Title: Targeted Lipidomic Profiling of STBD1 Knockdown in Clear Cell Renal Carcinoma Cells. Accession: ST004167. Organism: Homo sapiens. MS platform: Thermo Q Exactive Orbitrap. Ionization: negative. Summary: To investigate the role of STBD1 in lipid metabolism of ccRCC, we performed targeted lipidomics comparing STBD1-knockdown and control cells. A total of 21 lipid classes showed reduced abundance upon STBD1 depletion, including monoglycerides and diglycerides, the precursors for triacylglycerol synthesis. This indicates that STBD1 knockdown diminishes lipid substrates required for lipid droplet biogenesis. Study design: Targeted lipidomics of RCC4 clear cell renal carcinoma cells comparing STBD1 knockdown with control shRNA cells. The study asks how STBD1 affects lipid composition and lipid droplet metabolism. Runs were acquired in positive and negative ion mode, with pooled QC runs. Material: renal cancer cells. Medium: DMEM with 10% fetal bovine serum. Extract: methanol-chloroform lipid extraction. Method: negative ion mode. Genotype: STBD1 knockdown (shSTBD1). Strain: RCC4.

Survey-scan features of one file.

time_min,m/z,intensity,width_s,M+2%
10.19,241.946,2.1e4,45,-
10.19,238.932,1.8e4,21,-
10.19,1030.514,1.5e4,6,-
10.19,1038.536,1.3e4,7,-
10.22,980.522,8.0e4,11,-
10.22,988.542,3.9e4,16,-
10.22,974.504,3.0e4,8,-
10.22,962.528,2.8e4,11,-
10.22,906.515,2.6e4,11,-
10.22,257.212,1.6e4,13,-
10.22,309.171,1.5e4,13,-
10.22,510.882,1.4e4,18,-
10.25,780.568,1.4e5,11,56
10.25,848.555,1.0e5,13,40
10.25,704.524,5.4e4,8,-
10.25,870.563,4.6e4,8,-
10.25,920.556,4.3e4,19,-
10.25,984.530,4.2e4,11,60
10.25,1331.818,4.0e4,6,-
10.25,875.574,3.6e4,8,-
10.25,861.541,3.1e4,10,-
10.25,442.894,2.1e4,21,-
10.25,371.901,2.1e4,11,-
10.25,1124.516,1.9e4,8,-
10.27,1176.763,1.3e5,6,-
10.27,792.555,9.6e4,11,-
10.27,361.164,7.5e4,26,-
10.27,1062.547,7.2e4,11,-
10.27,916.542,7.2e4,14,52
10.27,730.575,6.3e4,18,-
10.27,1052.516,2.8e4,11,-
10.27,1130.534,2.7e4,8,-
10.27,943.559,2.2e4,10,-
10.27,1117.500,2.0e4,21,-
10.27,1011.548,2.0e4,10,-
10.30,884.600,1.2e5,22,-
10.30,633.558,1.1e5,6,-
10.30,904.531,9.3e4,8,-
10.30,1237.815,8.3e4,6,-
10.30,742.502,7.1e4,8,-
10.30,786.610,6.5e4,6,-
10.30,623.530,5.2e4,5,-
10.30,952.587,4.9e4,22,-
10.30,908.600,4.7e4,13,-
10.30,808.591,2.7e4,10,-
10.30,279.857,2.5e4,57,-
10.33,801.574,1.0e5,6,-
10.33,738.545,8.9e4,11,-
10.33,301.166,7.5e4,10,-
10.33,739.548,7.1e4,8,-
10.33,1446.126,6.5e4,8,-
10.33,221.842,4.9e4,21,-
10.33,1150.747,3.5e4,6,-
10.33,275.880,3.1e4,32,-
10.33,267.197,2.0e4,111,-
10.33,225.960,1.7e4,11,-
10.36,826.475,9.9e4,9,-
10.36,785.507,8.9e4,13,-
10.36,1402.062,8.6e4,8,-
10.36,898.474,8.2e4,11,29
10.36,972.476,7.9e4,13,-
10.36,830.488,7.7e4,9,-
10.36,894.463,6.7e4,11,-
10.36,866.515,5.3e4,11,-
10.36,870.624,3.6e4,18,-
10.36,959.444,3.3e4,9,-
10.36,868.636,2.9e4,26,-
10.36,962.449,2.8e4,11,-
10.36,215.868,2.7e4,27,-
10.36,934.501,2.4e4,8,-
10.36,756.590,2.3e4,16,-
10.36,1515.123,2.3e4,11,-
10.36,888.475,2.2e4,6,-
10.36,512.167,1.8e4,11,-
10.36,225.149,1.6e4,48,-
10.38,1452.080,1.3e5,8,46
10.38,1474.060,9.5e4,6,48
10.38,1452.894,8.9e4,6,-
10.38,1424.047,8.0e4,6,39
10.38,824.545,7.8e4,11,-
10.38,876.490,6.2e4,11,-
10.38,338.198,6.2e4,22,-
10.38,880.502,5.6e4,8,67
10.38,800.455,5.5e4,8,-
10.38,655.351,5.3e4,6,-
10.38,283.170,5.0e4,21,-
10.38,966.461,4.2e4,13,-
10.38,1497.148,3.6e4,8,-
10.38,892.530,3.3e4,11,-
10.38,853.493,3.1e4,14,-
10.38,749.433,2.9e4,6,-
10.38,293.168,2.7e4,19,-
10.38,281.249,2.6e4,27,-
10.38,906.622,2.3e4,6,-
10.38,243.124,1.5e4,21,-
10.41,808.503,1.3e5,9,27
10.41,835.523,7.5e4,11,-
10.41,1478.094,5.5e4,8,-
10.41,339.233,4.2e4,43,-
10.41,948.489,3.9e4,11,-
10.41,1034.449,3.8e4,8,-
10.41,1500.076,3.6e4,6,-
10.41,239.209,3.2e4,9,-
10.41,326.221,3.2e4,35,-
10.41,201.076,3.1e4,76,-
10.41,259.349,3.0e4,8,-
10.41,964.460,2.3e4,13,-
10.41,387.239,2.1e4,68,-
10.41,499.364,2.1e4,18,-
10.41,257.139,2.0e4,47,-
10.41,1030.441,1.9e4,9,-
10.41,299.961,1.8e4,34,-
10.41,229.181,1.8e4,27,-
10.41,203.941,1.8e4,18,-
10.41,239.165,1.5e4,14,-
10.43,962.679,1.2e5,6,-
10.43,988.694,6.8e4,6,-
10.43,903.509,3.8e4,8,-
10.43,1040.466,3.5e4,13,-
10.43,828.475,3.4e4,11,-
10.43,1428.079,3.1e4,10,-
10.43,921.480,2.9e4,16,-
10.43,945.481,2.9e4,11,-
10.43,1090.482,2.8e4,11,-
10.43,985.601,2.8e4,13,-
10.43,920.474,2.6e4,11,-
10.43,1530.113,2.4e4,11,-
10.43,848.518,2.4e4,10,-
10.43,933.521,2.3e4,23,-
10.43,237.108,2.1e4,22,-
10.43,231.917,2.0e4,31,-
10.43,487.322,1.9e4,14,-
10.43,373.223,1.6e4,32,-
10.43,315.834,1.3e4,9,-
10.46,862.519,1.5e5,10,21
10.46,629.482,9.5e4,6,-
10.46,980.522,7.9e4,10,-
10.46,934.655,7.6e4,13,-
10.46,834.519,7.4e4,8,-
10.46,1022.493,6.9e4,11,-
10.46,930.506,6.8e4,11,-
10.46,219.845,6.7e4,24,-
10.46,784.501,6.4e4,11,-
10.46,852.488,3.4e4,11,-
10.46,744.516,3.2e4,7,-
10.46,998.495,2.9e4,7,-
10.46,856.503,2.4e4,13,-
10.46,371.901,1.7e4,8,-
10.46,325.202,1.4e4,27,-
10.49,1249.816,6.8e4,7,-
10.49,384.936,6.0e4,11,-
10.49,452.923,4.5e4,40,-
10.49,896.471,2.6e4,16,-
10.49,791.567,2.3e4,11,-
10.49,265.851,2.2e4,19,-
10.49,971.495,2.2e4,6,-
10.49,297.207,2.0e4,21,-
10.49,269.176,1.5e4,19,-
10.51,906.507,7.3e4,10,-
10.51,974.495,4.4e4,10,-
10.51,976.627,3.2e4,8,-
10.51,306.919,2.8e4,39,-
10.51,442.894,2.8e4,6,-
10.51,446.906,2.6e4,8,-
10.51,588.898,2.1e4,6,-
10.51,1020.574,2.1e4,6,-
10.51,879.514,2.1e4,24,-
10.51,514.893,2.1e4,11,-
10.51,762.500,1.7e4,8,-
10.51,257.819,1.3e4,26,-
10.54,803.629,1.5e5,8,-
10.54,838.518,1.3e5,11,18
10.54,1010.554,7.0e4,8,-
10.54,760.504,5.6e4,10,-
10.54,655.497,5.2e4,8,-
10.54,797.566,3.8e4,6,-
10.54,1078.541,3.5e4,8,-
10.54,1082.696,2.8e4,6,-
10.54,207.836,1.5e4,23,-
10.54,861.593,1.5e4,6,-
10.57,1014.709,1.4e5,6,-
10.57,796.543,6.9e4,16,-
10.57,956.522,5.0e4,11,-
10.57,798.563,4.2e4,11,-
10.57,871.619,3.9e4,13,-
10.57,864.539,3.1e4,6,-
10.57,932.531,3.0e4,8,-
10.57,1004.539,2.6e4,13,-
10.57,227.092,2.1e4,15,-
10.57,378.154,1.9e4,10,-
10.59,888.534,1.1e5,10,-
10.59,1490.150,3.0e4,8,-
10.59,295.228,2.3e4,39,-
10.59,740.557,1.6e4,26,-
10.59,865.584,1.3e4,23,-
10.62,846.563,1.3e5,8,-
10.62,1540.170,4.9e4,6,-
10.62,914.550,4.7e4,13,-
10.62,982.534,3.6e4,18,-
10.62,1594.202,2.7e4,10,-
